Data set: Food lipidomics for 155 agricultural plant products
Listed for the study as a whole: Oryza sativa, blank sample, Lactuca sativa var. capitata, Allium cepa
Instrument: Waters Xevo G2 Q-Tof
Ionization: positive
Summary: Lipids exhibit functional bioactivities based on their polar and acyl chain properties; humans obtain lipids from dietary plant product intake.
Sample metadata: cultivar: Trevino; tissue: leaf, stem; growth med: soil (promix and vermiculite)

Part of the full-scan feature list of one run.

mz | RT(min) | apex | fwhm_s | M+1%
149.0235 | 5.11 | 7.1e2 | 27 | -
688.5048 | 5.11 | 4.3e2 | 10 | -
917.5779 | 5.11 | 4.0e2 | 10 | -
844.6034 | 5.13 | 1.5e3 | 8 | 75
690.5056 | 5.13 | 1.4e3 | 37 | -
843.6016 | 5.13 | 5.1e2 | 18 | -
599.4496 | 5.13 | 3.8e2 | 6 | -
873.5687 | 5.16 | 5.5e2 | 10 | -
1361.9498 | 5.19 | 1.0e3 | 8 | -
615.2511 | 5.19 | 7.9e2 | 5 | -
1339.8078 | 5.23 | 6.5e2 | 4 | -
896.1289 | 5.23 | 4.8e2 | 9 | -
893.7542 | 5.24 | 1.1e3 | 11 | -
895.8722 | 5.24 | 8.0e2 | 6 | -
1342.8030 | 5.26 | 5.8e2 | 6 | -
799.5864 | 5.26 | 4.3e2 | 10 | -
953.6031 | 5.29 | 8.5e2 | 9 | -
757.5836 | 5.29 | 4.0e2 | 22 | -
911.5451 | 5.29 | 3.4e2 | 9 | -
690.4980 | 5.31 | 1.5e3 | 9 | -
624.5565 | 5.31 | 1.1e3 | 9 | -
586.5363 | 5.34 | 1.0e3 | 10 | -
866.6738 | 5.34 | 8.2e2 | 8 | -
568.4228 | 5.34 | 6.0e2 | 11 | -
800.6021 | 5.34 | 3.7e2 | 11 | -
932.5988 | 5.37 | 8.7e2 | 8 | -
1012.6162 | 5.37 | 6.9e2 | 6 | -
188.9568 | 5.37 | 5.2e2 | 20 | -
713.4891 | 5.37 | 4.7e2 | 22 | -
313.2765 | 5.41 | 1.5e3 | 11 | -
579.5335 | 5.41 | 3.7e2 | 12 | -
716.5183 | 5.44 | 6.9e2 | 14 | -
170.1300 | 5.44 | 6.2e2 | 31 | -
169.1313 | 5.44 | 4.4e2 | 11 | -
778.5306 | 5.44 | 4.0e2 | 15 | -
391.2858 | 5.47 | 1.1e3 | 44 | -
992.6033 | 5.47 | 5.9e2 | 8 | -
783.5866 | 5.47 | 5.0e2 | 10 | -
696.6561 | 5.51 | 1.4e3 | 10 | -
597.4287 | 5.51 | 1.2e3 | 22 | -
1019.7800 | 5.51 | 8.1e2 | 10 | -
816.5542 | 5.51 | 6.0e2 | 12 | -
790.6320 | 5.51 | 4.7e2 | 21 | 71
1591.0178 | 5.53 | 3.8e2 | 7 | -
663.5966 | 5.53 | 3.5e2 | 13 | -
603.5275 | 5.57 | 1.2e3 | 16 | -
715.5113 | 5.57 | 8.5e2 | 39 | -
575.4973 | 5.57 | 3.7e2 | 21 | -
868.7146 | 5.60 | 7.4e2 | 8 | -
788.6284 | 5.63 | 9.8e2 | 9 | -
783.5721 | 5.63 | 8.6e2 | 26 | -
716.5094 | 5.63 | 6.6e2 | 12 | -
688.4897 | 5.63 | 6.5e2 | 8 | -
603.5526 | 5.63 | 6.4e2 | 12 | -
1192.8223 | 5.63 | 5.3e2 | 9 | -
395.3659 | 5.63 | 4.7e2 | 15 | -
842.5594 | 5.63 | 3.7e2 | 6 | -
481.4920 | 5.63 | 3.6e2 | 6 | -
859.6430 | 5.65 | 1.4e3 | 8 | -
445.3658 | 5.65 | 1.1e3 | 6 | -
712.4873 | 5.65 | 9.6e2 | 20 | -
1044.7796 | 5.65 | 6.7e2 | 13 | -
594.5956 | 5.65 | 6.4e2 | 5 | -
790.6188 | 5.65 | 4.0e2 | 30 | -
568.4153 | 5.67 | 5.2e2 | 14 | -
945.5866 | 5.67 | 4.9e2 | 8 | -
818.6746 | 5.67 | 4.9e2 | 16 | -
425.2893 | 5.67 | 3.6e2 | 8 | -
779.5263 | 5.67 | 3.5e2 | 14 | -
705.6187 | 5.69 | 8.3e2 | 8 | -
555.4426 | 5.69 | 7.2e2 | 4 | -
757.5634 | 5.69 | 5.9e2 | 5 | -
1192.8501 | 5.69 | 4.5e2 | 14 | -
740.6949 | 5.71 | 1.5e3 | 5 | -
991.6252 | 5.71 | 1.0e3 | 21 | -
799.6212 | 5.71 | 6.0e2 | 13 | -
804.6816 | 5.71 | 5.6e2 | 11 | -
713.5034 | 5.71 | 5.4e2 | 23 | -
1003.7557 | 5.71 | 5.3e2 | 8 | -
642.5546 | 5.74 | 1.4e3 | 12 | -
575.5059 | 5.74 | 1.3e3 | 10 | -
147.9321 | 5.74 | 1.0e3 | 12 | -
829.6726 | 5.74 | 7.4e2 | 10 | -
896.5658 | 5.74 | 4.6e2 | 10 | -
882.6538 | 5.75 | 8.4e2 | 6 | -
805.6616 | 5.75 | 6.1e2 | 6 | -
781.5608 | 5.75 | 6.0e2 | 27 | -
845.7219 | 5.78 | 9.1e2 | 12 | -
149.9313 | 5.78 | 8.9e2 | 74 | -
785.5859 | 5.78 | 7.8e2 | 20 | -
673.4711 | 5.78 | 5.2e2 | 8 | -
804.6363 | 5.78 | 3.9e2 | 15 | -
338.3371 | 5.78 | 3.3e2 | 10 | -
845.6943 | 5.80 | 1.1e3 | 6 | -
908.5208 | 5.80 | 5.5e2 | 10 | -
909.5230 | 5.80 | 5.1e2 | 21 | -
895.7220 | 5.80 | 3.4e2 | 19 | -
864.7243 | 5.80 | 3.3e2 | 6 | -
1026.7720 | 5.83 | 8.1e2 | 7 | -
808.5535 | 5.83 | 5.8e2 | 18 | -
710.4852 | 5.83 | 3.5e2 | 11 | -
895.5427 | 5.85 | 1.0e3 | 19 | -
575.4934 | 5.85 | 6.9e2 | 16 | -
710.4754 | 5.85 | 4.0e2 | 11 | -
954.7558 | 5.88 | 1.4e3 | 7 | -
758.2181 | 5.88 | 1.0e3 | 6 | -
170.1274 | 5.88 | 9.9e2 | 23 | -
858.6114 | 5.88 | 6.2e2 | 19 | -
425.7986 | 5.88 | 3.7e2 | 19 | -
409.3867 | 5.91 | 5.6e2 | 14 | -
430.3826 | 5.91 | 5.2e2 | 17 | -
886.5391 | 5.91 | 4.4e2 | 14 | -
535.4308 | 5.94 | 1.4e3 | 11 | -
188.9601 | 5.94 | 8.0e2 | 13 | -
448.8330 | 5.94 | 4.3e2 | 15 | -
392.2883 | 5.94 | 4.2e2 | 16 | -
575.5182 | 5.94 | 3.3e2 | 13 | -
537.5541 | 5.97 | 1.3e3 | 10 | -
657.5801 | 5.97 | 9.9e2 | 11 | -
784.5700 | 5.97 | 9.9e2 | 17 | 70
759.5610 | 5.97 | 8.9e2 | 16 | -
611.4884 | 5.97 | 5.1e2 | 9 | -
947.5727 | 5.97 | 4.5e2 | 7 | -
778.5293 | 5.97 | 3.3e2 | 26 | -
149.0233 | 5.99 | 8.2e2 | 33 | -
900.7338 | 5.99 | 5.1e2 | 11 | -
424.7954 | 5.99 | 5.0e2 | 9 | -
674.5990 | 5.99 | 4.8e2 | 10 | -
577.5281 | 6.02 | 7.3e2 | 7 | -
1002.7690 | 6.02 | 6.9e2 | 11 | -
850.6036 | 6.02 | 5.0e2 | 20 | -
907.5184 | 6.02 | 5.0e2 | 15 | -
785.5637 | 6.02 | 4.7e2 | 14 | -
841.6333 | 6.02 | 3.9e2 | 15 | -
1391.0489 | 6.05 | 1.1e3 | 6 | -
691.5061 | 6.05 | 8.7e2 | 37 | -
597.4682 | 6.05 | 5.0e2 | 12 | -
1054.7775 | 6.09 | 8.6e2 | 12 | -
363.2647 | 6.09 | 7.2e2 | 13 | -
817.6476 | 6.09 | 6.6e2 | 8 | -
873.1728 | 6.09 | 5.8e2 | 15 | -
787.6155 | 6.09 | 3.8e2 | 18 | -
699.6659 | 6.12 | 9.5e2 | 8 | -
409.3804 | 6.12 | 7.2e2 | 20 | -
845.6040 | 6.12 | 6.4e2 | 31 | -
757.5480 | 6.12 | 5.2e2 | 12 | -
854.6954 | 6.12 | 4.3e2 | 22 | -
599.5001 | 6.12 | 3.7e2 | 22 | -
929.6366 | 6.12 | 3.5e2 | 10 | -
792.0283 | 6.12 | 3.2e2 | 17 | -
507.4741 | 6.15 | 1.1e3 | 22 | 39
563.5776 | 6.15 | 5.0e2 | 12 | -
171.1463 | 6.15 | 3.5e2 | 20 | -
402.2908 | 6.18 | 1.3e3 | 13 | -
570.4539 | 6.18 | 9.5e2 | 13 | -
783.5613 | 6.18 | 4.9e2 | 15 | -
915.5809 | 6.18 | 4.5e2 | 14 | -
788.6043 | 6.18 | 4.0e2 | 16 | -
1458.9281 | 6.18 | 3.4e2 | 11 | -
691.5225 | 6.22 | 1.2e3 | 30 | -
871.7991 | 6.22 | 1.2e3 | 15 | -
165.1276 | 6.22 | 1.2e3 | 15 | -
507.4814 | 6.22 | 1.2e3 | 17 | 38
670.5881 | 6.22 | 1.0e3 | 8 | -
854.6609 | 6.22 | 6.3e2 | 20 | -
910.7455 | 6.22 | 4.7e2 | 11 | -
430.3713 | 6.22 | 4.5e2 | 18 | -
814.6421 | 6.22 | 3.9e2 | 19 | -
712.4916 | 6.25 | 1.5e3 | 56 | 50
715.5049 | 6.25 | 9.1e2 | 13 | -
673.4795 | 6.25 | 4.6e2 | 11 | -
524.4984 | 6.25 | 4.4e2 | 8 | -
781.5431 | 6.25 | 3.9e2 | 23 | -
886.6431 | 6.28 | 6.1e2 | 9 | -
423.3955 | 6.28 | 4.7e2 | 8 | -
874.6910 | 6.28 | 3.2e2 | 13 | -
429.3742 | 6.31 | 1.5e3 | 11 | 31
149.9329 | 6.31 | 1.3e3 | 29 | -
863.6631 | 6.31 | 1.1e3 | 7 | -
716.5207 | 6.31 | 8.9e2 | 50 | -
692.5158 | 6.31 | 8.8e2 | 32 | -
786.6131 | 6.31 | 7.1e2 | 11 | -
190.9583 | 6.31 | 6.4e2 | 20 | -
908.5251 | 6.31 | 5.6e2 | 26 | -
597.4818 | 6.31 | 3.8e2 | 25 | -
782.5561 | 6.33 | 9.5e2 | 18 | -
784.5875 | 6.33 | 7.1e2 | 17 | -
783.5755 | 6.33 | 6.2e2 | 16 | -
727.5573 | 6.33 | 5.9e2 | 6 | -
170.1285 | 6.35 | 8.2e2 | 15 | -
909.5243 | 6.35 | 5.6e2 | 17 | -
409.3908 | 6.35 | 3.9e2 | 13 | -
169.1337 | 6.35 | 3.7e2 | 13 | -
758.5455 | 6.37 | 1.0e3 | 11 | -
1460.9413 | 6.37 | 8.5e2 | 11 | -
594.5401 | 6.37 | 5.3e2 | 3 | -
1460.9638 | 6.38 | 1.4e3 | 16 | 58
780.5448 | 6.38 | 1.3e3 | 13 | 40
536.4239 | 6.38 | 9.8e2 | 16 | -
688.4881 | 6.38 | 8.9e2 | 51 | -
845.6673 | 6.38 | 6.1e2 | 15 | -
425.7976 | 6.38 | 5.8e2 | 12 | -
778.5407 | 6.38 | 4.7e2 | 6 | -
1030.7683 | 6.40 | 1.6e3 | 5 | 42
784.5607 | 6.40 | 1.2e3 | 13 | -
780.0425 | 6.40 | 7.3e2 | 11 | 58
786.5977 | 6.40 | 6.2e2 | 15 | -
847.7446 | 6.40 | 6.2e2 | 11 | -
908.7304 | 6.40 | 6.1e2 | 11 | -
569.4237 | 6.40 | 5.7e2 | 7 | -
834.2314 | 6.40 | 4.0e2 | 7 | -
847.7058 | 6.43 | 1.5e3 | 8 | -
689.5097 | 6.43 | 4.5e2 | 18 | -
565.5897 | 6.45 | 1.5e3 | 10 | -
820.6962 | 6.45 | 1.1e3 | 7 | -
690.5247 | 6.45 | 9.9e2 | 7 | -
945.7558 | 6.45 | 9.8e2 | 7 | -
858.6229 | 6.45 | 5.5e2 | 5 | -
757.5630 | 6.45 | 5.1e2 | 13 | -
673.4830 | 6.45 | 3.6e2 | 7 | 58
553.3736 | 6.47 | 5.9e2 | 7 | -
868.6670 | 6.47 | 5.9e2 | 7 | -
581.4472 | 6.49 | 1.4e3 | 7 | -
921.7433 | 6.49 | 7.5e2 | 11 | -
847.7273 | 6.49 | 6.6e2 | 8 | -
763.6054 | 6.49 | 4.7e2 | 5 | -
1053.8232 | 6.49 | 4.5e2 | 8 | -
392.2791 | 6.49 | 3.4e2 | 13 | -
906.7808 | 6.50 | 1.1e3 | 7 | -
921.7596 | 6.50 | 9.1e2 | 8 | -
846.6980 | 6.52 | 1.5e3 | 6 | -
859.6995 | 6.52 | 1.0e3 | 8 | -
715.5019 | 6.52 | 9.4e2 | 10 | -
591.6083 | 6.52 | 9.4e2 | 7 | -
1055.7734 | 6.52 | 6.3e2 | 5 | 65
749.6152 | 6.52 | 6.0e2 | 11 | -
869.6790 | 6.52 | 4.2e2 | 16 | -
765.6095 | 6.52 | 4.0e2 | 15 | -
748.6150 | 6.52 | 4.0e2 | 11 | -
507.5018 | 6.54 | 1.3e3 | 8 | -
885.7164 | 6.54 | 1.2e3 | 17 | -
783.6367 | 6.54 | 1.1e3 | 7 | -
533.5352 | 6.54 | 1.1e3 | 6 | -
545.5249 | 6.54 | 9.2e2 | 7 | -
756.5469 | 6.54 | 8.9e2 | 10 | -
848.7152 | 6.54 | 5.8e2 | 26 | -
582.4510 | 6.54 | 5.1e2 | 15 | -
585.4651 | 6.54 | 4.4e2 | 8 | -
716.5365 | 6.54 | 3.8e2 | 7 | -
690.5083 | 6.57 | 1.5e3 | 7 | -
508.5197 | 6.57 | 7.8e2 | 6 | -
681.6179 | 6.57 | 6.1e2 | 7 | -
828.6513 | 6.57 | 4.2e2 | 7 | -
183.1521 | 6.57 | 3.5e2 | 10 | -
691.4939 | 6.57 | 3.4e2 | 9 | -
167.0394 | 6.57 | 3.2e2 | 7 | -
575.5542 | 6.58 | 7.7e2 | 7 | -
680.6190 | 6.58 | 7.1e2 | 7 | -
874.7164 | 6.58 | 5.3e2 | 4 | -
621.5533 | 6.58 | 4.8e2 | 5 | -
1032.8028 | 6.58 | 4.6e2 | 4 | -
697.6853 | 6.60 | 1.3e3 | 5 | -
593.5703 | 6.60 | 9.4e2 | 9 | -
784.5773 | 6.60 | 8.5e2 | 12 | -
765.4920 | 6.60 | 3.3e2 | 12 | -
566.4422 | 6.61 | 1.1e3 | 11 | -
578.5431 | 6.61 | 8.3e2 | 10 | -
149.0235 | 6.61 | 8.1e2 | 15 | -
786.5890 | 6.61 | 5.1e2 | 9 | -
783.5601 | 6.61 | 3.5e2 | 7 | -
1076.8278 | 6.62 | 6.7e2 | 6 | 100
697.4731 | 6.62 | 6.2e2 | 6 | -
710.4666 | 6.62 | 5.9e2 | 13 | -
545.5508 | 6.62 | 4.0e2 | 5 | -
785.5560 | 6.62 | 3.8e2 | 5 | -
576.5054 | 6.62 | 3.6e2 | 11 | -
880.6171 | 6.62 | 3.5e2 | 5 | -
863.7446 | 6.62 | 3.3e2 | 5 | -
536.5107 | 6.63 | 1.6e3 | 7 | -
397.3831 | 6.63 | 9.8e2 | 6 | -
591.6037 | 6.63 | 9.1e2 | 7 | -
567.4485 | 6.63 | 6.7e2 | 7 | -
429.3204 | 6.63 | 5.4e2 | 4 | -
858.6423 | 6.63 | 3.6e2 | 6 | -
881.6241 | 6.65 | 4.2e2 | 4 | -
1464.0021 | 6.66 | 1.2e3 | 9 | -
894.5487 | 6.66 | 1.0e3 | 8 | -
845.6809 | 6.66 | 6.3e2 | 6 | -
792.5648 | 6.66 | 5.2e2 | 2 | -
1446.9432 | 6.66 | 4.8e2 | 5 | -
699.6274 | 6.68 | 9.9e2 | 4 | -
929.7671 | 6.68 | 7.4e2 | 3 | -
846.7036 | 6.68 | 6.8e2 | 8 | -
817.7052 | 6.68 | 5.7e2 | 3 | -
898.7277 | 6.68 | 5.4e2 | 10 | 58
553.5382 | 6.68 | 5.2e2 | 10 | -
697.4826 | 6.68 | 4.6e2 | 12 | -
930.7882 | 6.68 | 4.3e2 | 2 | -
716.5190 | 6.69 | 9.5e2 | 2 | -
709.6869 | 6.69 | 7.3e2 | 3 | -
781.5930 | 6.69 | 4.8e2 | 2 | -
818.6956 | 6.69 | 4.3e2 | 3 | -
1446.9747 | 6.69 | 4.2e2 | 2 | -
646.6033 | 6.69 | 4.2e2 | 4 | -
338.3436 | 6.69 | 3.8e2 | 3 | -
1028.8272 | 6.69 | 1.3e3 | 1 | -
756.5538 | 6.69 | 8.5e2 | 4 | -
1445.9245 | 6.69 | 6.3e2 | 8 | -
537.5103 | 6.69 | 5.1e2 | 3 | -
716.5048 | 6.69 | 4.7e2 | 5 | -
874.6589 | 6.69 | 3.7e2 | 9 | -
875.7145 | 6.69 | 3.6e2 | 2 | -
696.4638 | 6.69 | 3.3e2 | 16 | -
761.6012 | 6.69 | 3.3e2 | 6 | -
634.5821 | 6.69 | 3.2e2 | 2 | -
627.5663 | 6.70 | 1.2e3 | 6 | 35
147.9341 | 6.70 | 9.5e2 | 20 | -
874.6033 | 6.70 | 5.1e2 | 2 | -
569.4336 | 6.70 | 4.6e2 | 1 | -
845.7215 | 6.70 | 3.9e2 | 4 | -
874.7564 | 6.70 | 3.8e2 | 3 | -
673.4756 | 6.70 | 3.6e2 | 8 | -
929.6109 | 6.70 | 7.2e2 | 4 | -
948.7571 | 6.70 | 6.4e2 | 2 | -
1460.9697 | 6.70 | 4.6e2 | 3 | -
692.5162 | 6.70 | 4.5e2 | 11 | -
595.4802 | 6.70 | 3.9e2 | 2 | -
885.5412 | 6.70 | 3.4e2 | 5 | -
782.5665 | 6.71 | 9.7e2 | 7 | -
894.5410 | 6.71 | 8.2e2 | 7 | -
874.7127 | 6.71 | 7.7e2 | 2 | -
429.3734 | 6.71 | 7.5e2 | 9 | -
844.6601 | 6.71 | 7.4e2 | 2 | -
715.5022 | 6.71 | 5.5e2 | 3 | -
785.5662 | 6.71 | 4.6e2 | 5 | -
594.4696 | 6.71 | 4.1e2 | 1 | -
552.5350 | 6.71 | 1.3e3 | 18 | -
930.6131 | 6.71 | 6.8e2 | 3 | -
698.6549 | 6.71 | 6.6e2 | 1 | -
898.7160 | 6.71 | 5.4e2 | 1 | -
778.6613 | 6.71 | 5.1e2 | 1 | -
1024.8084 | 6.71 | 4.7e2 | 2 | -
581.5994 | 6.71 | 3.3e2 | 3 | -
922.7406 | 6.71 | 3.2e2 | 2 | -
715.5137 | 6.71 | 7.5e2 | 2 | -
761.5851 | 6.71 | 6.5e2 | 10 | -
1031.7793 | 6.71 | 5.6e2 | 3 | -
605.5808 | 6.71 | 5.0e2 | 3 | -
844.5898 | 6.71 | 4.9e2 | 2 | -
910.7321 | 6.71 | 4.7e2 | 5 | -
551.4330 | 6.71 | 3.7e2 | 2 | -
759.5707 | 6.72 | 9.7e2 | 15 | -
688.4931 | 6.72 | 7.2e2 | 2 | -
929.7958 | 6.72 | 5.8e2 | 2 | -
874.5834 | 6.72 | 5.8e2 | 7 | -
786.5881 | 6.72 | 4.7e2 | 2 | -
698.6365 | 6.72 | 4.4e2 | 3 | -
581.5754 | 6.72 | 4.0e2 | 3 | -
911.7597 | 6.72 | 3.5e2 | 3 | -
391.2867 | 6.72 | 1.2e3 | 4 | -
947.7652 | 6.72 | 1.1e3 | 6 | -
876.7308 | 6.72 | 8.2e2 | 3 | -
898.7412 | 6.72 | 5.5e2 | 1 | -
861.7151 | 6.72 | 4.9e2 | 2 | -
856.6674 | 6.72 | 4.1e2 | 2 | -
844.6418 | 6.72 | 3.7e2 | 2 | -
850.6169 | 6.73 | 1.4e3 | 2 | -
908.5195 | 6.73 | 6.3e2 | 2 | 77
947.7469 | 6.73 | 9.6e2 | 4 | -
1446.9475 | 6.73 | 7.7e2 | 2 | -
846.6903 | 6.73 | 6.9e2 | 2 | 73
895.5407 | 6.73 | 6.3e2 | 6 | -
169.1368 | 6.73 | 5.5e2 | 18 | -
568.4244 | 6.73 | 4.9e2 | 6 | -
697.4798 | 6.73 | 4.2e2 | 3 | -
781.5393 | 6.73 | 3.7e2 | 8 | -
597.4898 | 6.73 | 3.3e2 | 4 | -
851.6096 | 6.74 | 1.2e3 | 3 | -
591.6195 | 6.74 | 3.2e2 | 3 | -
948.7714 | 6.74 | 1.0e3 | 1 | -
907.5029 | 6.74 | 8.3e2 | 1 | -
749.6175 | 6.74 | 7.6e2 | 2 | -
1461.9552 | 6.74 | 5.2e2 | 4 | -
713.4856 | 6.74 | 5.0e2 | 3 | -
874.6992 | 6.74 | 4.9e2 | 5 | -
622.6078 | 6.74 | 4.6e2 | 4 | -
623.6084 | 6.74 | 3.3e2 | 2 | -
688.4796 | 6.75 | 7.3e2 | 3 | -
756.5316 | 6.75 | 6.4e2 | 3 | -
1445.9850 | 6.75 | 5.1e2 | 2 | -
756.5520 | 6.75 | 8.9e2 | 4 | 41
871.7121 | 6.75 | 8.9e2 | 3 | -
749.6049 | 6.75 | 7.4e2 | 3 | -
608.6197 | 6.75 | 4.0e2 | 5 | -
118.0887 | 6.75 | 3.3e2 | 13 | -
1468.9109 | 6.75 | 3.1e2 | 2 | -
884.7107 | 6.75 | 9.4e2 | 2 | -
780.5528 | 6.75 | 8.3e2 | 5 | -
1058.8133 | 6.75 | 4.1e2 | 2 | -
167.0373 | 6.75 | 3.5e2 | 2 | -
